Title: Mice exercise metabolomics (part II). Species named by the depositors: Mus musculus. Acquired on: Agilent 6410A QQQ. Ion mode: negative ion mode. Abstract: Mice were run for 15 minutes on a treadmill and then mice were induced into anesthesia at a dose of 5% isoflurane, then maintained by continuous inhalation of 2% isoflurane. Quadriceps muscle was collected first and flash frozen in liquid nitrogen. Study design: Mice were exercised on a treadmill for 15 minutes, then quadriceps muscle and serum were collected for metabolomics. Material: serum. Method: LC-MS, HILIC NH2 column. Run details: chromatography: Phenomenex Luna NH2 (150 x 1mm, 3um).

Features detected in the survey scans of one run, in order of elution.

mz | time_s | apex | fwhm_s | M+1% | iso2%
330.084 | 214 | 1.1e3 | 32 | - | -
280.985 | 216 | 1.4e3 | 57 | - | -
297.154 | 216 | 9.7e2 | 11 | - | -
246.054 | 218 | 8.0e2 | 35 | - | -
250.041 | 219 | 1.0e3 | 23 | - | -
250.981 | 220 | 7.6e2 | 66 | - | -
235.182 | 221 | 1.3e3 | 153 | - | -
286.104 | 221 | 1.1e3 | 77 | - | -
209.069 | 222 | 2.1e3 | 123 | - | -
297.278 | 222 | 1.3e3 | 17 | - | -
211.064 | 223 | 1.0e3 | 11 | - | -
293.177 | 223 | 7.4e2 | 23 | - | -
330.081 | 224 | 1.2e3 | 17 | - | -
195.811 | 225 | 1.8e3 | 60 | - | -
174.960 | 225 | 9.7e2 | 9 | - | -
336.898 | 226 | 1.0e3 | 57 | - | -
487.297 | 226 | 9.2e2 | 43 | - | -
509.352 | 226 | 7.5e2 | 10 | - | -
365.264 | 227 | 7.4e2 | 11 | - | -
180.992 | 228 | 1.8e3 | 12 | - | -
319.242 | 228 | 7.7e2 | 14 | - | -
225.081 | 229 | 1.3e3 | 37 | - | -
286.275 | 229 | 7.8e2 | 13 | - | -
253.020 | 230 | 7.9e2 | 11 | - | -
135.973 | 230 | 7.6e2 | 35 | - | -
281.250 | 231 | 1.2e3 | 22 | - | -
326.029 | 232 | 1.1e3 | 27 | - | -
330.975 | 232 | 1.0e3 | 11 | - | -
257.925 | 232 | 8.3e2 | 17 | - | -
311.293 | 232 | 7.8e2 | 14 | - | -
644.960 | 233 | 1.1e3 | 138 | - | -
276.052 | 233 | 8.2e2 | 6 | - | -
261.134 | 234 | 9.5e2 | 25 | - | -
241.077 | 234 | 8.1e2 | 20 | - | -
230.987 | 235 | 1.9e3 | 66 | - | -
345.093 | 235 | 1.3e3 | 21 | - | -
316.065 | 236 | 9.9e2 | 17 | - | -
293.179 | 236 | 8.5e2 | 23 | - | -
241.072 | 236 | 7.9e2 | 12 | - | -
388.134 | 239 | 9.8e2 | 28 | - | -
